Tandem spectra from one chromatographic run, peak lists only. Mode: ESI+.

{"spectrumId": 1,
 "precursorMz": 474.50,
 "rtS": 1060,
 "ions": [[86.0947, 8.5], [104.1046, 58.1], [105.1083, 7.0], [124.9979, 11.4], [166.0613, 6.8], [184.0712, 100.0], [185.0745, 29.9], [186.0770, 5.3], [258.1092, 10.8], [313.2722, 21.9], [314.2765, 6.1], [419.2524, 6.8]]}

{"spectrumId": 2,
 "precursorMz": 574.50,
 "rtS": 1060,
 "ions": [[104.1074, 19.9], [184.0726, 16.4], [339.2896, 24.0], [340.2931, 6.8], [441.1038, 6.3], [459.2471, 21.3], [466.2941, 26.1], [467.3043, 8.1], [478.3416, 5.8], [496.3423, 100.0], [497.3429, 31.1], [498.3456, 7.7], [501.3332, 6.7], [509.2671, 21.7], [518.3228, 29.2], [519.3226, 8.5], [525.2404, 36.1], [526.2322, 8.0], [534.2908, 16.8], [558.2902, 6.3], [559.2034, 9.8], [560.3093, 20.7], [561.3102, 7.0], [563.3024, 9.2], [568.3360, 38.7], [569.3333, 21.7], [570.3563, 12.3], [571.3500, 5.9]]}

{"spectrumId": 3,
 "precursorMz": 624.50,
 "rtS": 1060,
 "ions": [[104.1084, 7.9], [221.0868, 5.8], [281.0511, 4.4], [339.2954, 8.7], [355.0721, 16.8], [356.0717, 8.0], [475.2264, 18.0], [496.3441, 10.0], [518.3251, 13.1], [534.2988, 100.0], [535.3016, 34.1], [536.3016, 15.5], [546.3607, 6.6], [557.1626, 9.8], [602.2867, 8.5], [608.2268, 18.1], [609.2327, 5.0], [610.1865, 24.0], [611.1870, 15.7], [612.1891, 13.3], [613.1869, 5.1], [614.1839, 8.7], [615.1953, 4.8], [616.1819, 72.9], [617.1818, 36.3], [618.1840, 10.6], [618.4194, 5.8], [620.4510, 4.3]]}

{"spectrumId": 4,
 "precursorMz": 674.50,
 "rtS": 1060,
 "ions": [[147.0802, 39.5], [148.0827, 5.5], [341.0167, 4.9], [349.1354, 28.1], [350.1391, 5.0], [355.0674, 5.9], [429.0863, 8.1], [475.2195, 9.4], [476.2267, 5.1], [518.3159, 7.6], [534.2988, 100.0], [535.2983, 38.7], [536.2961, 12.3], [584.3125, 8.4], [585.3378, 7.3], [614.1783, 6.6], [616.1780, 50.9], [617.1780, 20.5], [618.2073, 7.3], [653.1727, 4.6], [654.1432, 14.0], [655.1358, 5.8], [660.2351, 7.0], [660.4927, 5.4], [663.3799, 4.8], [667.1738, 6.4], [669.3513, 5.9], [671.2421, 4.7]]}

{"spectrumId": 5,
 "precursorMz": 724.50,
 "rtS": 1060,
 "ions": [[147.0795, 26.8], [184.0711, 12.8], [349.1317, 32.3], [350.1334, 11.4], [371.1180, 18.0], [387.0926, 70.3], [388.0911, 15.0], [389.0895, 10.3], [475.2151, 10.5], [479.3138, 8.3], [496.3385, 9.5], [518.3245, 9.2], [519.3247, 6.0], [525.2501, 5.9], [534.2972, 100.0], [535.2932, 26.4], [536.2916, 11.6], [584.3076, 6.8], [616.1694, 7.5], [636.4383, 6.9], [697.2599, 11.2], [701.1369, 11.2], [708.4042, 7.8], [710.3975, 7.0], [711.3836, 6.5], [717.4004, 6.5], [718.5169, 6.0], [722.4364, 6.1]]}

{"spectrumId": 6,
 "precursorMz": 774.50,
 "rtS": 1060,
 "ions": [[184.0717, 45.0], [475.2174, 4.7], [496.3357, 4.9], [518.3198, 17.7], [534.2964, 48.1], [535.2976, 11.3], [536.2969, 4.4], [737.4497, 4.5], [756.1371, 4.3], [758.2245, 6.9], [758.5677, 100.0], [759.2231, 6.1], [759.5751, 43.5], [760.2107, 5.5], [760.5773, 27.7], [761.5811, 12.0]]}

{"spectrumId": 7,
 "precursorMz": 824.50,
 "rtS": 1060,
 "ions": [[184.0747, 4.7], [459.2494, 5.7], [475.2257, 10.2], [496.3419, 16.8], [497.3458, 4.3], [518.3259, 73.6], [519.3290, 20.0], [534.2991, 100.0], [535.3022, 35.3], [536.3024, 14.6], [806.5745, 6.2], [808.5872, 5.6], [810.5964, 5.5]]}

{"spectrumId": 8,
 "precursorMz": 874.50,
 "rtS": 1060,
 "ions": [[475.2248, 9.8], [496.3421, 17.7], [518.3242, 31.8], [519.3262, 8.7], [534.2986, 100.0], [535.2975, 27.4], [536.3016, 14.3], [537.3021, 4.5], [568.3392, 7.3], [584.3154, 6.2], [855.4659, 4.1], [868.5042, 4.7], [870.4768, 4.1]]}

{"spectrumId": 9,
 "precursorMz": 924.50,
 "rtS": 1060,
 "ions": [[475.2264, 9.6], [496.3419, 13.5], [497.3443, 4.3], [518.3218, 35.0], [519.3259, 11.8], [534.2983, 100.0], [535.3013, 37.3], [536.2975, 11.2], [584.3047, 4.1], [905.9612, 4.1]]}

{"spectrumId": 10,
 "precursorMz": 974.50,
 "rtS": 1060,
 "ions": [[478.3264, 4.4], [496.3378, 81.9], [497.3418, 28.5], [498.3421, 5.9], [518.3181, 43.2], [519.3214, 14.5], [534.2949, 100.0], [535.2957, 30.6], [536.2899, 17.1], [584.3119, 4.1], [599.4416, 9.0], [616.1774, 40.9], [617.1754, 20.0], [962.3099, 5.8], [964.3026, 41.0], [965.3098, 30.9], [966.3130, 10.0], [972.6430, 4.2]]}

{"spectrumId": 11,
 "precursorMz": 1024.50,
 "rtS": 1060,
 "ions": [[475.2218, 5.5], [496.3394, 14.5], [518.3188, 32.9], [519.3241, 11.0], [534.2928, 100.0], [535.2950, 56.2], [536.2932, 23.8], [1013.6534, 98.9], [1014.6577, 60.7], [1015.6572, 23.0], [1016.6626, 7.8], [1017.6819, 9.1], [1018.6768, 5.2]]}

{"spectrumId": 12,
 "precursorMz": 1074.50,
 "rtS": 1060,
 "ions": [[475.2292, 4.2], [496.3394, 8.6], [518.3216, 17.3], [519.3224, 5.5], [534.2990, 100.0], [535.3010, 36.7], [536.3035, 9.7], [584.3113, 13.0], [1051.6403, 4.2], [1055.6364, 4.2], [1056.6520, 4.8], [1060.6348, 6.3], [1062.6362, 5.7], [1063.6709, 25.5], [1064.6804, 22.3], [1065.6677, 8.9], [1071.6360, 7.9]]}

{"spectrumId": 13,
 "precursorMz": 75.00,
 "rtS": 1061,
 "ions": [[53.0024, 15.7], [53.0380, 4.9], [58.0273, 6.7], [59.0500, 100.0], [60.0542, 6.6], [61.0297, 18.2], [68.0507, 6.7], [69.0445, 20.8]]}

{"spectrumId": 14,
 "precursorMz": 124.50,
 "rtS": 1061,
 "ions": [[57.0706, 6.8], [58.0651, 43.3], [59.0492, 34.6], [59.0723, 14.1], [60.0512, 6.6], [61.0323, 6.4], [65.0385, 29.3], [70.0645, 8.2], [72.0811, 9.4], [73.0655, 15.2], [77.0371, 18.4], [78.0473, 6.8], [79.0526, 15.2], [91.0543, 73.6], [93.0347, 7.7], [95.0805, 7.1], [103.0548, 12.8], [104.0620, 19.1], [108.0793, 7.0], [109.0094, 8.3], [110.0134, 6.7], [115.0553, 8.9], [117.0713, 25.2], [118.0861, 76.6], [119.0867, 100.0], [120.0890, 13.5], [121.0305, 26.7], [122.0953, 17.6]]}

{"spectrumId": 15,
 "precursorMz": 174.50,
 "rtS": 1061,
 "ions": [[65.0381, 19.2], [73.0639, 16.1], [77.0378, 12.4], [81.0699, 16.6], [84.0798, 13.8], [91.0535, 22.2], [105.0710, 17.4], [106.0640, 13.0], [107.0470, 20.1], [107.0835, 14.0], [115.0517, 16.5], [117.0547, 13.6], [121.0962, 17.0], [133.0648, 14.0], [135.0418, 53.6], [135.1018, 23.0], [145.1026, 12.8], [148.0824, 17.8], [149.0223, 76.2], [151.0843, 13.0], [152.1430, 16.2], [158.0967, 24.6], [158.1531, 100.0], [159.0723, 12.4], [159.1575, 17.2], [162.1098, 16.6], [163.0401, 21.7], [170.0930, 24.7]]}

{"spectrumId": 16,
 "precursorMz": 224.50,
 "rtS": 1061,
 "ions": [[73.0631, 16.4], [77.0368, 15.5], [81.0685, 16.9], [91.0533, 26.9], [93.0675, 27.8], [111.1160, 21.1], [121.0281, 19.8], [129.0695, 25.9], [140.9999, 18.6], [145.1007, 17.3], [147.1181, 19.5], [149.0223, 97.8], [151.0418, 15.6], [159.0654, 29.2], [161.0947, 15.2], [165.0548, 30.8], [177.0522, 13.8], [177.1240, 23.9], [178.0758, 14.4], [205.1593, 100.0], [206.1604, 22.5], [207.1665, 15.5], [210.1247, 13.8], [217.1052, 30.5], [219.1727, 16.6], [220.1847, 48.1], [221.1125, 19.5], [222.1089, 27.3]]}

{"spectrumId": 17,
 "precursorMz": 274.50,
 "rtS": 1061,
 "ions": [[149.0232, 100.0], [150.0264, 14.0], [205.0828, 6.0], [256.3008, 10.5]]}

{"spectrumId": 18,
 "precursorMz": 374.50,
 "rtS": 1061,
 "ions": [[107.0699, 4.4], [119.0852, 9.4], [147.0801, 100.0], [148.0829, 36.6], [149.0219, 17.7], [149.0857, 6.5], [259.1671, 5.4], [275.2596, 8.0], [296.2963, 4.9], [313.2161, 4.7], [335.2788, 5.3], [349.1353, 13.2], [351.2085, 4.5], [352.2232, 7.8], [355.2211, 5.6], [363.1574, 6.5], [367.1879, 15.5], [371.1165, 12.5], [371.2431, 4.2]]}

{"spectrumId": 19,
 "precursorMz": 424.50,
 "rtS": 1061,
 "ions": [[59.0586, 87.5], [115.0732, 36.6], [147.0770, 89.0], [149.0206, 45.9], [185.1161, 59.1], [229.1564, 47.3], [257.1490, 49.0], [343.2641, 39.2], [371.2582, 61.2], [383.2911, 66.7], [389.2655, 80.8], [391.2758, 44.2], [401.2949, 100.0], [402.3209, 42.4], [403.2572, 37.7], [403.3218, 36.5], [407.1871, 73.5], [407.2815, 66.4], [409.2925, 47.3], [410.2852, 40.3], [413.3296, 39.5], [414.2015, 98.3], [415.3003, 74.1], [417.2517, 46.6], [418.3004, 35.9], [419.3154, 81.9], [420.3319, 43.4], [421.3237, 38.4]]}

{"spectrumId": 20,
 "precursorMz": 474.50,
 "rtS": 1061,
 "ions": [[86.0949, 6.7], [104.1061, 42.7], [105.1092, 6.3], [124.9978, 10.1], [166.0612, 5.5], [184.0717, 100.0], [185.0748, 23.1], [186.0759, 4.4], [258.1102, 10.3], [313.2724, 20.8], [314.2734, 5.4], [419.2549, 6.6]]}

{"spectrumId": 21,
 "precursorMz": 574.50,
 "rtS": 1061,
 "ions": [[104.1055, 38.0], [184.0691, 16.9], [339.2897, 51.5], [441.1044, 15.0], [459.2453, 26.7], [466.2969, 45.9], [467.3062, 11.3], [496.3413, 100.0], [497.3447, 28.0], [501.2334, 11.7], [509.2604, 30.9], [510.2746, 14.4], [518.3261, 50.6], [519.3221, 17.5], [525.2402, 71.0], [526.2402, 20.9], [534.2959, 32.8], [558.2895, 11.7], [559.2105, 11.1], [559.2967, 10.9], [560.3110, 36.8], [561.3099, 18.0], [563.3065, 19.9], [565.3553, 16.0], [567.2947, 10.2], [568.3405, 81.1], [569.3362, 29.1], [570.3463, 25.2]]}

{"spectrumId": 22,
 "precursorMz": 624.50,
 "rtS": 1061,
 "ions": [[104.1074, 7.0], [221.0817, 6.3], [339.2884, 6.1], [355.0701, 19.3], [356.0670, 6.8], [357.0648, 6.4], [459.2400, 6.5], [475.2168, 21.5], [476.2233, 6.0], [496.3332, 9.2], [504.2481, 5.6], [518.3194, 15.2], [534.2927, 98.7], [535.2968, 38.4], [536.2903, 14.9], [557.1586, 11.4], [608.2253, 15.4], [608.3856, 5.9], [609.2335, 7.6], [610.1821, 36.4], [611.1771, 25.8], [612.1815, 13.8], [614.1855, 8.9], [615.1779, 5.7], [616.1733, 100.0], [617.1739, 46.8], [618.1832, 9.6], [620.4076, 5.6]]}

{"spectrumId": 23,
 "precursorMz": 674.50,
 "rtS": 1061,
 "ions": [[104.1062, 4.8], [147.0783, 41.9], [148.0807, 6.6], [341.0164, 6.1], [349.1306, 26.1], [350.1299, 7.8], [429.0859, 10.7], [459.2443, 5.9], [475.2212, 23.3], [518.3206, 12.6], [534.2930, 100.0], [535.2922, 30.4], [536.2930, 12.5], [584.2979, 10.0], [608.2040, 5.7], [616.1732, 54.7], [617.1804, 20.5], [618.1821, 4.8], [651.3680, 5.6], [654.1317, 12.4], [657.3736, 5.5], [661.1703, 4.6], [661.3328, 6.7], [662.1838, 6.7], [663.4293, 6.9], [664.3867, 5.3], [666.1793, 5.0], [668.1870, 4.8]]}

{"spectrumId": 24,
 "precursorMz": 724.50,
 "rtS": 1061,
 "ions": [[147.0786, 30.3], [184.0716, 11.3], [349.1320, 47.9], [350.1381, 9.8], [371.1128, 24.3], [372.1271, 7.3], [387.0912, 100.0], [388.0890, 16.0], [389.0924, 11.0], [459.2484, 10.7], [475.2307, 15.0], [476.2242, 7.2], [479.3164, 9.1], [496.3400, 8.2], [518.3214, 25.0], [519.3254, 9.3], [534.2947, 87.5], [535.2948, 26.7], [536.3016, 9.9], [584.3060, 13.5], [592.2397, 9.9], [602.3871, 7.0], [685.4468, 8.8], [697.2584, 10.0], [701.1234, 7.2], [702.3729, 7.9], [708.3924, 13.3], [709.4149, 7.6]]}

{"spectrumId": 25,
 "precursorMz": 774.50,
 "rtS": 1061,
 "ions": [[184.0723, 46.0], [475.2223, 5.9], [496.3348, 4.3], [518.3166, 13.2], [519.3299, 4.0], [534.2942, 45.3], [535.2943, 13.4], [536.2969, 5.8], [756.5523, 4.8], [758.2230, 5.5], [758.5676, 100.0], [759.2177, 4.5], [759.5710, 48.3], [760.2057, 4.0], [760.5752, 30.4], [761.5795, 8.2]]}

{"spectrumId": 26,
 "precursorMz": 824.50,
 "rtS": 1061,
 "ions": [[104.1083, 5.4], [184.0735, 6.7], [475.2248, 8.7], [496.3372, 8.2], [518.3244, 84.7], [519.3277, 23.9], [520.3326, 4.3], [534.2980, 100.0], [535.3000, 33.8], [536.2990, 17.7], [806.5707, 7.6], [807.5699, 6.0], [808.5891, 7.4], [810.5947, 12.2], [811.6309, 4.5], [817.5024, 4.7], [820.5288, 6.5]]}

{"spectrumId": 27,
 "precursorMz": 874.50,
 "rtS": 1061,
 "ions": [[475.2211, 7.2], [496.3442, 13.6], [497.3468, 4.5], [518.3245, 30.7], [519.3275, 6.9], [534.2954, 100.0], [535.2966, 33.8], [536.2979, 11.8], [568.3370, 5.7], [584.3044, 5.3], [852.5639, 6.5], [858.5786, 5.3], [869.5427, 4.8], [870.4605, 4.2]]}

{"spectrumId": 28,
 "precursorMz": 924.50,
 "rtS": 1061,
 "ions": [[459.2513, 4.1], [475.2265, 11.5], [496.3310, 13.9], [518.3207, 32.3], [519.3228, 9.7], [534.2976, 100.0], [535.2970, 30.3], [536.2976, 15.5], [584.2996, 5.3], [908.2600, 4.1], [919.5434, 4.6]]}

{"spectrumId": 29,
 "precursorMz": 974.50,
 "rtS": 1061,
 "ions": [[475.2211, 7.6], [478.3377, 4.1], [496.3402, 72.6], [497.3447, 26.5], [498.3398, 4.7], [518.3221, 47.9], [519.3239, 16.2], [534.2961, 100.0], [535.3008, 34.4], [536.2970, 12.2], [599.4448, 7.0], [616.1785, 37.0], [617.1778, 20.6], [954.6522, 5.3], [962.2975, 6.0], [964.2983, 47.8], [965.3106, 27.8], [966.3134, 14.2], [971.6005, 4.3], [972.6315, 4.2]]}

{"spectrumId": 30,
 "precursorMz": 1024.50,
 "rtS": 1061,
 "ions": [[496.3371, 14.5], [497.3406, 4.0], [518.3209, 36.6], [519.3198, 11.6], [534.2932, 100.0], [535.2972, 37.0], [536.2960, 13.5], [546.3512, 4.2], [584.3162, 4.0], [1013.6527, 86.5], [1014.6584, 53.3], [1015.6570, 18.5], [1016.6387, 13.3], [1017.6767, 12.5], [1018.6897, 6.0]]}

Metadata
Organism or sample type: Homo sapiens
MS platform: TripleTOF 5600+
Material: serum
Method: SWATH positive mode
Clinical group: NASH without carcinoma
Data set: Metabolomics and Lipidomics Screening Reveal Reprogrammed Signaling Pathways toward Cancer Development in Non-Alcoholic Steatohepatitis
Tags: NASH, HCC, Cancer, Metabolomics
